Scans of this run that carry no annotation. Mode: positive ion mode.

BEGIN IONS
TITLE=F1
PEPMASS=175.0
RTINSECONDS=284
98.0 381
116.9 381
117.5 416
118.0 583
121.0 416
121.1 402
134.0 493
134.5 500
134.9 673
139.0 583
141.1 416
154.0 472
157.0 999
175.0 708
END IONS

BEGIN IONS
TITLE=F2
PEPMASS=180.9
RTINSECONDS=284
102.0 551
113.0 464
121.0 496
122.9 735
124.0 448
136.9 440
138.9 551
139.0 999
139.0 424
141.0 408
156.0 456
159.0 903
160.9 503
177.0 751
END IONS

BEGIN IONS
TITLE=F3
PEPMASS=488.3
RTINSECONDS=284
262.1 249
277.1 347
292.1 249
312.9 671
313.9 238
314.9 256
324.9 234
331.2 234
332.9 324
359.0 238
388.9 354
428.9 336
465.3 279
488.3 999
END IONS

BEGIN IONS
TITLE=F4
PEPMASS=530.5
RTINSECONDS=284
102.1 765
133.1 999
144.1 702
166.1 990
207.1 603
211.1 630
280.0 666
400.8 675
424.5 603
428.8 612
443.8 648
468.9 720
508.0 621
511.6 738
END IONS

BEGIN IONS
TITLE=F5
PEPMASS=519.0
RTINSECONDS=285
133.1 999
189.1 412
190.1 406
199.1 423
230.8 565
232.1 439
237.5 428
265.2 412
291.4 467
329.2 527
395.5 615
407.6 505
463.3 450
480.5 417
END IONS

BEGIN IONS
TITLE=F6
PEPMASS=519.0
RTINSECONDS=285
102.1 525
133.1 897
142.6 474
144.1 749
151.7 532
168.1 512
177.1 999
191.6 506
193.8 519
221.1 813
309.2 519
387.0 544
451.5 538
472.9 500
END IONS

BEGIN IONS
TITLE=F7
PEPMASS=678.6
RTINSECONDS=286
131.1 594
133.1 890
144.1 869
146.1 999
155.6 601
166.1 941
173.7 572
210.1 746
225.1 688
228.4 637
232.1 782
248.6 637
265.7 565
282.7 608
END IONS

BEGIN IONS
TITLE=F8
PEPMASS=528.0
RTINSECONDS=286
124.1 370
133.1 999
144.1 509
166.1 458
175.1 338
177.1 621
188.6 287
190.1 309
192.3 291
210.1 490
248.6 309
254.1 334
276.2 516
414.9 298
END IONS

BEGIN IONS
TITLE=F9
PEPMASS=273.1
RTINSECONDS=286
100.0 574
140.9 638
158.9 999
159.0 574
176.9 592
176.9 684
185.9 647
200.9 694
206.4 564
219.9 694
232.1 638
233.0 564
240.9 601
248.9 564
END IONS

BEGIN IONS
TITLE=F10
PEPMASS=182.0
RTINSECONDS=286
102.0 254
107.0 210
110.1 254
116.9 505
123.0 214
132.0 236
134.0 999
139.0 221
141.0 420
143.0 770
151.0 214
159.0 236
173.0 221
177.0 354
END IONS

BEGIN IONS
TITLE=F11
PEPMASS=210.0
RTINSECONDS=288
98.0 576
107.0 255
121.9 271
125.0 278
134.0 999
134.9 263
137.0 248
143.0 271
152.0 263
153.0 347
159.0 248
177.0 359
193.9 244
194.9 374
END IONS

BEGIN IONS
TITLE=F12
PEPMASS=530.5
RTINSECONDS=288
102.1 405
111.0 300
124.1 999
124.6 485
133.1 351
177.1 442
188.1 271
206.4 536
220.6 297
246.1 282
263.1 319
270.5 275
428.2 304
528.6 304
END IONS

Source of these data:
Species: Homo sapiens
Instrument: maXis
Preparation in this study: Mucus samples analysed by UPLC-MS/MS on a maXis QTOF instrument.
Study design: Mucus samples from cystic fibrosis patients (paired lung and sinus), non-CF sinusitis patients and healthy controls were profiled by LC-MS/MS. The design allows comparing sample site (lung vs sinus) within patients.
Run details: material: sinus mucus
Dataset: CF sinusitis samples
